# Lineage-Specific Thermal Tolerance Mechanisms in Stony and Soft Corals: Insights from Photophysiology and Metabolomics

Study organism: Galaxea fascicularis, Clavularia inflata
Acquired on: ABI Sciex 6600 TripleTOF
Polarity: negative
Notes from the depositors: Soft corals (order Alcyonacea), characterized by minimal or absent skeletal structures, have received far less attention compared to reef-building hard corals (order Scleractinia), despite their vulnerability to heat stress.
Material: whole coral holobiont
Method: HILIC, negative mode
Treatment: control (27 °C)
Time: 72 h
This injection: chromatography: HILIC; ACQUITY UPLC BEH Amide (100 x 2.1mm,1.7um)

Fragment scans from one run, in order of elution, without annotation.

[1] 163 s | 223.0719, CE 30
149.039:999 146.865:345 128.893:162 42.002:138 65.995:116 66.002:87

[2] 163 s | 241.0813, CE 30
149.044:999 112.052:866

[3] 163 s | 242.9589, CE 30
96.960:999

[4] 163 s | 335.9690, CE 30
256.003:999 254.010:649 112.927:42

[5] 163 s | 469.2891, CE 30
469.288:999 469.322:441

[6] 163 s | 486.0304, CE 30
159.919:999 112.043:627 138.955:466 250.087:416 234.969:404 203.943:282

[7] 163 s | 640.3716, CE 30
590.373:999 141.052:213 604.301:110 197.970:84 142.973:80 144.875:72 130.886:60

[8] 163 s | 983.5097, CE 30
983.521:999 965.457:16

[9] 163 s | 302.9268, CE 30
92.928:999

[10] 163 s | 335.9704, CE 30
256.006:999 254.009:524

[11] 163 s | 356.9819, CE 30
302.933:999 123.951:639 302.924:599 284.905:581 258.924:554 125.947:258 43.000:151

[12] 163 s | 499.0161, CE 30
205.957:999 175.035:658 235.079:457

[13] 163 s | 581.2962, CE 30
581.297:999 563.336:53 264.125:9

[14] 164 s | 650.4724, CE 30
614.231:999 650.477:512 357.996:212 581.311:81 376.007:65 201.147:64 614.338:56 201.163:48

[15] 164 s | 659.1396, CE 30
659.140:999 623.177:189 621.170:157 564.163:81 520.157:41 623.255:27 579.188:26 564.140:26 547.145:8

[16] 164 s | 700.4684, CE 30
650.475:999

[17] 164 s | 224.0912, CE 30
97.030:999 161.043:965

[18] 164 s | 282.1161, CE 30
70.946:999

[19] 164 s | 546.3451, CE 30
494.360:999 546.342:355 510.201:214 283.235:128 327.230:103 332.270:69 236.117:58 218.101:56

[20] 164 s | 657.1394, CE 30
657.142:999 545.153:119 562.143:72 547.156:72 546.346:71 140.013:66 621.161:57 577.155:49 546.166:48 577.237:37

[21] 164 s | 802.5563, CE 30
802.564:999 784.550:288 752.570:173 657.486:38 750.550:31 517.994:23 347.257:17

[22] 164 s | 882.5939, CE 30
832.609:999 882.602:370 814.598:301 802.560:171 830.564:109 784.549:95 846.516:88 784.583:85

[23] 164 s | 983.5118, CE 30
983.517:999 947.542:11 671.331:7 397.123:6

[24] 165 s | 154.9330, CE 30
59.015:999 76.971:234 110.941:70

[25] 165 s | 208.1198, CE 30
112.086:999

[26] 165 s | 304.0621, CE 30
134.046:999

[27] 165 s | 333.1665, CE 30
258.920:999 260.919:483 240.912:143 92.928:67

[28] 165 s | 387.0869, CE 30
59.014:999 224.948:780 184.993:707

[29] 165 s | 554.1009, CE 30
429.057:999 384.027:976 255.234:696 480.310:614 57.976:350 287.037:316 243.031:243 502.366:209 279.215:208 429.028:193 429.084:193 383.051:183 209.051:180 279.237:156 259.025:150 287.020:105 283.269:105 552.515:73

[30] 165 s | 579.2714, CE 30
464.311:999 304.233:449 253.093:246 480.282:113

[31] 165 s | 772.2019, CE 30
660.160:999 736.229:422 643.154:337 623.187:45

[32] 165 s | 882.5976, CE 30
832.610:999 882.606:365 736.223:99 814.611:97 660.165:94 814.581:71

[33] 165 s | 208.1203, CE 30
52.019:999 42.002:898 41.015:222

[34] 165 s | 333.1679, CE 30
258.919:999 260.916:168 42.000:146 232.928:93 240.908:81 112.088:64 41.015:44

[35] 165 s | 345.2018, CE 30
247.130:999 247.140:400 143.127:304 257.188:136 74.023:73

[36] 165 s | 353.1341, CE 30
123.085:999 140.976:855 65.995:585 151.071:443 127.074:305

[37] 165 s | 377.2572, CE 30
123.081:999 129.064:512 123.085:500

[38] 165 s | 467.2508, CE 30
467.245:999 284.159:536 130.091:165 199.107:163 182.079:156 142.967:69 130.077:66 336.182:53

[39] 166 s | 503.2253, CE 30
467.253:999 199.109:65 423.258:57

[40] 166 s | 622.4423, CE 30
622.448:999 201.147:175 510.201:132

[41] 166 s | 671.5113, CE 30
671.521:999 621.409:108

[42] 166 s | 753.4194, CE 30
717.446:999 753.410:667 715.419:317 715.465:242 715.447:151 717.418:61 108.901:47

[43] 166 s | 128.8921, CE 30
128.893:999

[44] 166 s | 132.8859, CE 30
132.886:999 97.929:148

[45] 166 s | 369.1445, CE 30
208.120:999 41.999:263 155.093:180 112.088:103 166.096:68 105.045:57

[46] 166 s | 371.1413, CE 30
208.119:999 155.091:590 275.037:544 112.087:251 41.998:130

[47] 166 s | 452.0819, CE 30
452.081:999 320.989:756 219.976:270 235.970:221 408.079:194 276.989:128 130.083:109 408.102:39

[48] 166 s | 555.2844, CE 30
555.285:999 225.008:8

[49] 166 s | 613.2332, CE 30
555.290:999 613.239:263 356.988:202 375.001:50

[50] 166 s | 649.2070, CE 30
613.231:999 356.989:171

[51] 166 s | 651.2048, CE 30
615.229:999 613.230:352 358.989:92 356.984:41

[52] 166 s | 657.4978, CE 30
657.499:999 140.011:6

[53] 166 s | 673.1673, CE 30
673.166:999 657.500:553 637.177:331 561.127:249 613.217:202 578.164:168 637.140:74 622.174:73 593.179:71 605.153:43 621.414:29 613.176:29 613.235:29 605.196:29 578.214:28

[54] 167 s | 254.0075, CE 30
141.021:999 139.051:992

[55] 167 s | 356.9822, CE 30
258.917:999 59.013:324 140.972:236 143.033:178 302.928:173 123.952:111 125.940:56

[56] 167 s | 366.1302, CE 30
240.064:999 124.040:718

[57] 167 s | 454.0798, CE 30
322.986:999 454.074:957 410.089:281 282.995:198 278.997:196 197.062:180 221.978:159 237.973:99 304.976:75 237.954:66

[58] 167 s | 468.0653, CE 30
464.317:999 126.957:85 125.023:63

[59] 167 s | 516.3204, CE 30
466.326:999 248.983:59 140.978:50

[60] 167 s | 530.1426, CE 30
480.313:999 255.233:751 494.224:373 148.007:223 480.356:67 244.087:64 197.964:57

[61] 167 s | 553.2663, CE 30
553.270:999 358.971:15 224.999:7 125.946:5

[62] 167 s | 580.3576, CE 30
553.335:999 465.314:482 553.282:315 492.343:298 530.312:103 492.370:99

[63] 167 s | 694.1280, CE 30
694.136:999 545.488:153 658.159:134 626.114:131 517.997:119 658.200:101 620.448:98 598.153:64 489.480:58 606.292:32 408.651:26 142.973:16

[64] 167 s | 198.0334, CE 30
42.001:999 162.838:492

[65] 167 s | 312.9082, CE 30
258.922:999

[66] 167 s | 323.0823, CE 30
154.044:999 57.975:56 223.060:55

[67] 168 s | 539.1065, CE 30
428.078:999 286.052:688 501.243:284 286.036:172 142.972:122 242.055:119 141.045:91

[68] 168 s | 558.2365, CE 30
522.254:999 508.337:656 283.258:328 522.315:45 520.231:40 520.250:40

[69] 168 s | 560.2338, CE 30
524.257:999 522.262:554 508.342:488 283.264:245 522.241:213 199.956:63

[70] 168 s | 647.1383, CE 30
647.143:999 609.169:611 533.144:337 611.161:334 535.156:308 565.182:89 611.187:64 567.168:59 551.168:47 534.156:46 522.277:28 611.127:25 611.227:25

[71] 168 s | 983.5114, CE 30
983.516:999 647.146:34 565.175:16

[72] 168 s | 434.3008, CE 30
255.230:999 195.974:963 246.992:786 398.183:749 318.883:670 142.979:598 193.978:261 398.250:250 398.208:250 70.946:211 156.064:156 57.034:94

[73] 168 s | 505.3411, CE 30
505.341:999 152.995:75 403.267:73 237.061:37

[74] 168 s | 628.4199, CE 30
409.308:999 628.418:474 218.101:310 528.255:290 365.319:221 236.113:161
